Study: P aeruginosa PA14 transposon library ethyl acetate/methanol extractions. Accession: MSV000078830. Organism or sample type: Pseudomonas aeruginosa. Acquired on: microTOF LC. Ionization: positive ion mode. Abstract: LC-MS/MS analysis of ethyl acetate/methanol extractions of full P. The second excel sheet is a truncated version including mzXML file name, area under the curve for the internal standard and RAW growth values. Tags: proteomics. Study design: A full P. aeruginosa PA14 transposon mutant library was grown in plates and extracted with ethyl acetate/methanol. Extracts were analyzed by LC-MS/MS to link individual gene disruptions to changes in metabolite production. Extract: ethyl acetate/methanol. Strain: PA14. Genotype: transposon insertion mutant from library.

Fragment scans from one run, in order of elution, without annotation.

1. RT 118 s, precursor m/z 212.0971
mz,intensity
110.097,7
121.086,8
128.064,8
143.072,9
168.071,46
169.073,22
170.060,7
179.058,24
180.066,17
181.072,13
183.088,26
184.096,13
185.074,7
196.061,50
197.071,100
198.074,26
200.055,7
212.096,15

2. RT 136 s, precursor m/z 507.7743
mz,intensity
86.096,19
181.100,17
217.115,100
218.121,18
223.120,14
232.124,14
237.117,39
266.128,26
286.137,15
314.177,23
315.176,22
328.681,16
329.170,18
339.196,15
345.164,22
346.149,35
363.172,39
474.206,40

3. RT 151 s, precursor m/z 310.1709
mz,intensity
70.063,25
84.079,13
103.051,9
104.050,25
105.053,8
120.082,33
129.097,9
130.088,12
147.110,36
148.117,13
199.136,8
209.134,8
217.135,35
226.085,8
226.157,11
227.141,8
244.166,100
300.169,19

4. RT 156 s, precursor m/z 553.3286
mz,intensity
166.119,6
183.151,14
195.083,9
211.144,14
212.102,23
213.114,6
229.154,100
230.125,16
239.145,9
244.124,8
267.131,10
283.147,6
309.150,13
325.188,11
326.174,20
343.201,16
440.236,16
536.310,6

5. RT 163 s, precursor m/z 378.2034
mz,intensity
70.063,28
84.044,16
86.095,100
87.098,13
110.023,22
115.081,16
157.060,22
167.081,39
175.070,35
183.156,30
184.108,41
195.073,37
201.125,18
203.053,16
212.099,38
229.156,87
239.140,22
309.140,25

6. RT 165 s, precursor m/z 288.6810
mz,intensity
70.063,9
86.096,9
95.059,7
102.089,8
110.072,100
111.071,23
116.068,10
117.087,7
123.065,7
135.090,8
138.055,7
178.132,31
192.147,7
206.131,13
210.085,7
223.156,47
251.149,16
252.155,13

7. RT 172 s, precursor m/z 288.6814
mz,intensity
70.055,7
83.060,13
84.079,15
108.053,7
110.071,100
111.072,7
116.072,18
135.082,8
140.137,8
159.048,10
178.133,52
186.089,10
202.106,7
206.130,16
223.151,69
224.160,12
251.151,9
270.189,8

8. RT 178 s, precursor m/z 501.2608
mz,intensity
136.075,31
155.076,16
183.147,36
213.087,34
217.136,27
230.115,100
231.113,23
240.171,21
245.133,18
252.132,14
269.165,22
302.159,11
337.224,42
365.213,11
408.189,12
476.246,17
482.812,13
485.303,16

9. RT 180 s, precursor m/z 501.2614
mz,intensity
136.077,19
155.083,54
183.147,42
184.153,17
213.087,37
217.136,44
230.115,100
231.114,13
233.123,16
240.169,13
252.142,16
261.129,21
268.172,11
302.148,18
329.178,13
337.227,28
338.224,16
484.284,10

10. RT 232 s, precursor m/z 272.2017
mz,intensity
147.119,6
148.071,5
159.071,17
168.080,4
172.073,14
184.074,18
185.083,4
186.092,9
199.091,5
200.100,7
270.192,31
272.202,100

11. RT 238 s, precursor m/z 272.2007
mz,intensity
146.053,4
147.064,8
158.050,6
159.065,37
160.073,11
172.081,5
173.086,7
184.074,25
185.080,13
186.085,6
188.112,5
198.094,8
202.088,4
212.141,4
214.123,4
216.114,4
270.186,14
272.199,100

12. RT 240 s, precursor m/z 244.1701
mz,intensity
130.063,3
145.054,4
146.061,6
158.061,8
159.067,21
160.076,6
172.071,22
173.077,5
175.059,19
184.075,15
185.077,8
186.082,5
242.156,15
244.170,100

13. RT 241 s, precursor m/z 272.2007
mz,intensity
95.053,9
159.008,7
159.070,57
160.071,11
162.069,5
168.079,9
172.076,47
173.083,24
174.073,6
184.074,31
185.082,10
186.090,11
187.082,6
198.085,6
212.039,5
270.186,70
272.199,100

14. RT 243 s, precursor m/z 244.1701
mz,intensity
120.043,7
145.054,5
158.064,3
159.067,66
160.068,20
161.072,5
163.052,4
172.075,19
173.085,8
175.065,11
176.055,3
177.046,4
184.075,20
185.085,6
188.077,3
198.085,4
242.156,17
244.169,100

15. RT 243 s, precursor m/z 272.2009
mz,intensity
115.047,7
130.070,4
159.067,41
160.074,7
168.084,6
169.089,6
172.073,9
173.082,12
175.078,7
176.081,5
184.076,39
185.068,5
186.090,8
198.085,11
199.097,4
254.143,7
270.190,39
272.202,100

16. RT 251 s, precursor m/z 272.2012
mz,intensity
159.068,28
160.064,7
161.048,3
162.053,4
168.080,12
172.075,23
173.080,4
175.068,6
176.073,3
182.094,3
184.073,11
184.857,3
185.085,28
186.092,12
198.085,3
199.097,5
270.187,33
272.199,100

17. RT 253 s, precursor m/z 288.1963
mz,intensity
94.067,8
158.061,8
159.068,41
160.078,8
161.072,7
162.054,13
170.052,8
172.074,7
175.064,25
176.070,9
184.072,14
186.088,16
188.081,7
189.075,8
200.072,11
270.179,7
286.181,36
288.195,100

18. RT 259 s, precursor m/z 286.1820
mz,intensity
146.062,16
147.064,19
150.055,12
159.068,94
160.071,11
162.057,11
163.055,10
172.082,16
175.058,24
183.070,11
184.075,74
186.094,20
188.066,14
198.093,57
199.095,13
212.109,11
270.187,18
286.179,100

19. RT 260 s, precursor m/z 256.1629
mz,intensity
118.068,39
130.095,16
132.046,36
146.058,50
147.064,57
159.064,100
170.060,18
172.070,17
174.048,18
175.065,79
184.078,66
185.086,31
186.057,87
188.068,43
189.090,20
195.145,17
202.093,17
230.147,20

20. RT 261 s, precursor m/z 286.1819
mz,intensity
104.050,6
144.103,6
146.059,18
159.068,33
160.067,7
162.055,16
172.081,14
175.064,36
183.067,17
184.075,27
185.085,18
188.065,10
196.077,9
198.092,35
199.091,8
212.108,14
240.132,13
286.181,100

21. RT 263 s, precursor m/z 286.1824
mz,intensity
144.044,4
158.060,5
159.069,26
162.055,4
172.078,18
173.083,4
175.059,13
176.061,4
183.072,6
184.076,19
185.083,4
186.091,9
198.092,20
199.083,4
202.085,5
212.106,8
254.160,4
286.181,100

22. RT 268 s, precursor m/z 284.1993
mz,intensity
146.061,34
158.059,47
159.068,93
162.062,23
172.077,52
174.052,24
175.057,26
176.072,29
184.074,100
185.087,30
186.059,91
188.066,28
198.091,98
199.097,26
200.108,35
202.088,28
212.104,62
284.202,40

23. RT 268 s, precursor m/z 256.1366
mz,intensity
131.068,4
146.058,16
155.150,4
156.048,5
158.064,4
159.064,9
173.074,5
174.056,7
175.059,35
184.078,5
185.082,4
186.054,100
188.072,15
192.058,4
198.049,6
200.067,9
201.083,6
202.079,4

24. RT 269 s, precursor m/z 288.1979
mz,intensity
144.041,5
158.059,8
159.068,43
160.073,11
162.055,13
172.076,10
175.063,13
176.072,4
183.066,4
184.076,24
185.083,6
186.088,15
188.074,5
198.090,21
200.109,4
212.112,4
286.181,25
288.195,100

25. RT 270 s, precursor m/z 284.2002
mz,intensity
145.050,17
158.060,45
159.070,56
160.075,26
162.053,24
172.078,37
174.057,34
176.068,16
183.068,90
184.076,66
185.085,35
186.062,42
188.069,45
198.088,100
199.098,20
226.123,23
268.169,27
284.203,59

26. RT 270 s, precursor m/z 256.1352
mz,intensity
130.063,5
146.058,9
147.071,8
148.057,4
158.061,6
159.067,4
172.086,3
175.057,23
177.072,3
186.056,100
187.063,7
188.075,6
201.077,4
202.088,4
207.130,3
213.089,3
226.084,4

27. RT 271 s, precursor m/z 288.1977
mz,intensity
158.060,8
159.069,40
160.072,8
162.054,14
172.076,12
173.082,6
175.063,10
183.071,4
184.076,14
185.081,5
186.091,17
188.072,4
198.091,12
199.096,3
212.110,4
226.122,4
286.180,30
288.195,100

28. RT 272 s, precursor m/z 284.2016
mz,intensity
146.057,28
147.064,16
158.060,23
159.067,86
162.055,50
172.076,60
174.053,20
175.066,39
176.065,27
183.069,61
184.077,100
185.081,53
186.062,59
197.084,17
198.090,90
212.109,26
268.175,28
284.202,40

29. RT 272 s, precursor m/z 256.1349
mz,intensity
117.059,6
129.069,5
130.070,5
144.081,7
146.061,34
147.059,5
158.061,6
159.073,6
160.031,7
170.061,4
175.061,17
182.095,6
186.054,100
188.069,6
189.076,6
211.075,5

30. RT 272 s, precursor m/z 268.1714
mz,intensity
145.046,4
159.068,36
160.076,4
168.080,11
172.075,19
173.085,3
184.076,100
185.084,55
186.093,10
198.093,13
199.098,3
